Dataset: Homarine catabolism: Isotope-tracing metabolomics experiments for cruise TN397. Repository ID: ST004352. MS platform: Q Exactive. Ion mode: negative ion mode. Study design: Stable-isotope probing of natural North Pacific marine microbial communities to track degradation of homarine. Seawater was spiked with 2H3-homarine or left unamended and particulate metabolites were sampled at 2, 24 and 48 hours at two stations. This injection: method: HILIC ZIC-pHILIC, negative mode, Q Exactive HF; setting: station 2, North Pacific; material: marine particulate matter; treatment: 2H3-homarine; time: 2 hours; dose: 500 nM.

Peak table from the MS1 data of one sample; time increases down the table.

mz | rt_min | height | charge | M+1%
165.0187 | 7.57 | 5.0e4 | - | -
203.0933 | 7.57 | 4.6e4 | - | -
95.0603 | 7.58 | 6.0e4 | - | -
235.9114 | 7.60 | 1.8e5 | - | -
237.9093 | 7.60 | 8.5e4 | - | -
233.9135 | 7.60 | 8.3e4 | - | -
239.1057 | 7.60 | 6.5e4 | - | -
150.0164 | 7.60 | 6.1e4 | - | -
235.1211 | 7.60 | 5.4e4 | - | -
61.0050 | 7.63 | 1.3e5 | - | -
203.0823 | 7.63 | 1.0e5 | - | -
150.0300 | 7.64 | 5.1e4 | - | -
61.0029 | 7.69 | 2.3e5 | - | -
78.9541 | 7.69 | 8.6e4 | - | -
94.9306 | 7.69 | 6.9e4 | - | -
76.0028 | 7.70 | 1.4e5 | - | -
120.0193 | 7.70 | 8.8e4 | - | -
138.0220 | 7.70 | 8.0e4 | - | -
122.0714 | 7.70 | 5.3e4 | - | -
180.0521 | 7.72 | 1.8e5 | - | -
61.0366 | 7.72 | 9.3e4 | - | -
61.0094 | 7.72 | 9.1e4 | - | -
87.0188 | 7.72 | 8.4e4 | - | -
214.0805 | 7.72 | 7.6e4 | - | -
209.9590 | 7.72 | 7.2e4 | - | -
199.0732 | 7.72 | 4.4e4 | - | -
85.0396 | 7.73 | 7.7e4 | - | -
110.0237 | 7.73 | 7.1e4 | - | -
162.8402 | 7.73 | 6.5e4 | - | -
169.0512 | 7.73 | 5.1e4 | - | -
207.9611 | 7.75 | 6.9e4 | - | -
61.0430 | 7.75 | 6.5e4 | - | -
135.9701 | 7.75 | 6.2e4 | - | -
61.0045 | 7.76 | 1.5e5 | - | -
131.0354 | 7.78 | 4.3e5 | - | -
61.0270 | 7.78 | 1.2e5 | - | -
290.0072 | 7.78 | 1.0e5 | - | -
96.9106 | 7.78 | 9.9e4 | - | -
182.8244 | 7.79 | 2.6e5 | - | -
78.9046 | 7.79 | 8.5e4 | - | -
108.0386 | 7.79 | 8.1e4 | - | -
91.0389 | 7.79 | 6.8e4 | - | -
255.8818 | 7.79 | 5.7e4 | - | -
91.0210 | 7.81 | 2.3e5 | - | -
61.9981 | 7.81 | 1.6e5 | - | -
138.0300 | 7.81 | 1.2e5 | - | -
213.0731 | 7.81 | 7.4e4 | - | -
188.0573 | 7.81 | 6.9e4 | - | -
180.8264 | 7.82 | 1.2e5 | - | -
301.6835 | 7.82 | 8.7e4 | - | -
184.8223 | 7.84 | 1.4e5 | - | -
80.9534 | 7.85 | 1.6e5 | - | -
78.9542 | 7.85 | 1.4e5 | - | -
63.9994 | 7.85 | 1.1e5 | - | -
218.8958 | 7.85 | 7.8e4 | - | -
80.9020 | 7.87 | 1.1e5 | - | -
292.0050 | 7.87 | 1.1e5 | - | -
160.8422 | 7.87 | 1.1e5 | - | -
180.8415 | 7.89 | 2.7e5 | - | -
138.0220 | 7.89 | 8.2e4 | - | -
61.0359 | 7.90 | 1.4e5 | - | -
174.9062 | 7.90 | 7.7e4 | - | -
81.1039 | 7.90 | 6.9e4 | - | -
176.9040 | 7.90 | 6.7e4 | - | -
78.7370 | 7.90 | 6.6e4 | - | -
284.2680 | 7.90 | 6.5e4 | - | -
141.9218 | 7.90 | 4.9e4 | - | -
76.9869 | 7.92 | 4.6e5 | - | -
66.0085 | 7.92 | 4.6e5 | - | -
84.0273 | 7.92 | 8.5e4 | - | -
61.0108 | 7.92 | 8.0e4 | - | -
131.0354 | 7.93 | 5.6e5 | - | -
134.0350 | 7.93 | 5.5e5 | - | -
118.0400 | 7.93 | 4.4e5 | - | -
122.0350 | 7.93 | 4.3e5 | - | -
147.0668 | 7.93 | 4.0e5 | - | -
157.0512 | 7.93 | 3.9e5 | - | -
159.0668 | 7.93 | 3.7e5 | - | -
175.0619 | 7.93 | 3.1e5 | - | -
150.0665 | 7.93 | 2.5e5 | - | -
135.0667 | 7.93 | 2.2e5 | - | -
134.0714 | 7.93 | 1.8e5 | - | -
119.0241 | 7.93 | 1.3e5 | - | -
198.0782 | 7.93 | 1.3e5 | - | -
173.0462 | 7.93 | 1.2e5 | - | -
95.9750 | 7.93 | 8.7e4 | - | -
179.0568 | 7.93 | 8.7e4 | - | -
117.0194 | 7.93 | 7.9e4 | - | -
94.9127 | 7.95 | 1.0e5 | - | -
85.0396 | 7.95 | 7.7e4 | - | -
96.9763 | 7.96 | 4.8e5 | - | -
197.9954 | 7.96 | 2.8e5 | - | -
61.0045 | 7.96 | 2.1e5 | - | -
167.0569 | 7.96 | 1.8e5 | - | -
179.0749 | 7.96 | 1.2e5 | - | -
275.9241 | 7.96 | 1.1e5 | - | -
96.0080 | 7.96 | 8.4e4 | - | -
101.0346 | 7.96 | 8.3e4 | - | -
305.6792 | 7.96 | 7.5e4 | - | -
102.0549 | 7.98 | 2.5e5 | - | -
279.9201 | 7.98 | 1.1e5 | - | -
161.0826 | 7.98 | 9.9e4 | - | -
152.0016 | 7.98 | 7.7e4 | - | -
184.0622 | 7.98 | 6.6e4 | - | -
195.9974 | 7.99 | 3.5e5 | - | -
96.9837 | 8.00 | 1.4e5 | - | -
133.0591 | 8.00 | 8.7e4 | - | -
120.0193 | 8.00 | 7.6e4 | - | -
227.0720 | 8.00 | 6.6e4 | - | -
303.8868 | 8.02 | 2.7e5 | - | -
301.8889 | 8.02 | 2.6e5 | - | -
87.0188 | 8.02 | 7.7e4 | - | -
61.1150 | 8.04 | 3.1e5 | - | -
108.0193 | 8.04 | 2.6e5 | - | -
84.0192 | 8.04 | 2.0e5 | - | -
73.0158 | 8.04 | 9.4e4 | - | -
95.0604 | 8.04 | 8.1e4 | - | -
80.7281 | 8.04 | 7.0e4 | - | -
151.0617 | 8.04 | 6.4e4 | - | -
91.0209 | 8.05 | 2.0e5 | - | -
61.0367 | 8.05 | 7.8e4 | - | -
277.9222 | 8.07 | 2.5e5 | - | -
303.6814 | 8.07 | 1.1e5 | - | -
79.9561 | 8.07 | 8.5e4 | - | -
112.0142 | 8.07 | 7.9e4 | - | -
173.0925 | 8.08 | 1.6e5 | - | -
78.9050 | 8.08 | 9.3e4 | - | -
156.9970 | 8.11 | 2.0e5 | - | -
115.0390 | 8.11 | 9.1e4 | - | -
152.0015 | 8.11 | 6.7e4 | - | -
110.0238 | 8.11 | 6.7e4 | - | -
178.8435 | 8.13 | 2.9e5 | - | -
80.9291 | 8.13 | 1.0e5 | - | -
78.9306 | 8.13 | 9.5e4 | - | -
141.0006 | 8.13 | 5.6e4 | - | -
267.0738 | 8.14 | 3.7e5 | - | -
152.9950 | 8.14 | 3.3e5 | - | -
93.0334 | 8.14 | 2.5e5 | - | -
61.0271 | 8.14 | 1.4e5 | - | -
301.6834 | 8.14 | 9.4e4 | - | -
109.0049 | 8.14 | 7.3e4 | - | -
292.0050 | 8.16 | 7.8e4 | - | -
101.0345 | 8.16 | 6.7e4 | - | -
183.9511 | 8.16 | 6.1e4 | - | -
266.0897 | 8.17 | 1.4e5 | - | -
160.8422 | 8.17 | 1.2e5 | - | -
61.0361 | 8.17 | 1.1e5 | - | -
176.9041 | 8.17 | 1.1e5 | - | -
174.9061 | 8.17 | 9.5e4 | - | -
218.8959 | 8.17 | 8.4e4 | - | -
253.8838 | 8.17 | 7.8e4 | - | -
91.0389 | 8.17 | 7.4e4 | - | -
256.8791 | 8.17 | 6.4e4 | - | -
61.0430 | 8.17 | 6.2e4 | - | -
162.8403 | 8.19 | 8.6e4 | - | -
123.0189 | 8.19 | 8.5e4 | - | -
88.0029 | 8.19 | 8.3e4 | - | -
123.6167 | 8.19 | 5.0e4 | - | -
215.0739 | 8.21 | 9.4e4 | - | -
210.0592 | 8.21 | 8.4e4 | - | -
84.0273 | 8.21 | 6.2e4 | - | -
91.0210 | 8.22 | 2.0e5 | - | -
78.9307 | 8.22 | 6.8e4 | - | -
305.6795 | 8.22 | 6.7e4 | - | -
171.0669 | 8.24 | 3.4e5 | - | -
90.0086 | 8.24 | 3.0e5 | - | -
121.0397 | 8.24 | 2.0e5 | - | -
189.0776 | 8.24 | 1.7e5 | - | -
180.8264 | 8.24 | 1.2e5 | - | -
160.0509 | 8.24 | 1.1e5 | - | -
96.9106 | 8.24 | 1.0e5 | - | -
190.0729 | 8.24 | 9.1e4 | - | -
104.0243 | 8.24 | 8.3e4 | - | -
160.0621 | 8.24 | 8.2e4 | - | -
162.0778 | 8.24 | 8.1e4 | - | -
137.0460 | 8.24 | 8.0e4 | - | -
139.0504 | 8.24 | 7.8e4 | - | -
87.0188 | 8.24 | 7.5e4 | - | -
127.0502 | 8.24 | 7.4e4 | - | -
95.0604 | 8.24 | 7.3e4 | - | -
72.0079 | 8.24 | 7.2e4 | - | -
183.0670 | 8.24 | 6.7e4 | - | -
164.0459 | 8.24 | 6.5e4 | - | -
150.0301 | 8.24 | 6.5e4 | - | -
80.0106 | 8.24 | 6.0e4 | - | -
191.0933 | 8.24 | 5.3e4 | - | -
222.7646 | 8.25 | 4.6e4 | - | -
172.0622 | 8.27 | 1.2e5 | - | -
119.0605 | 8.27 | 9.5e4 | - | -
216.0889 | 8.27 | 8.5e4 | - | -
255.8818 | 8.27 | 8.5e4 | - | -
151.0617 | 8.27 | 7.1e4 | - | -
133.0591 | 8.27 | 6.9e4 | - | -
156.0559 | 8.27 | 6.8e4 | - | -
210.0783 | 8.27 | 6.7e4 | - | -
188.0933 | 8.27 | 5.8e4 | - | -
94.0400 | 8.27 | 5.7e4 | - | -
225.0892 | 8.27 | 5.6e4 | - | -
94.0036 | 8.27 | 5.5e4 | - | -
142.0401 | 8.27 | 4.8e4 | - | -
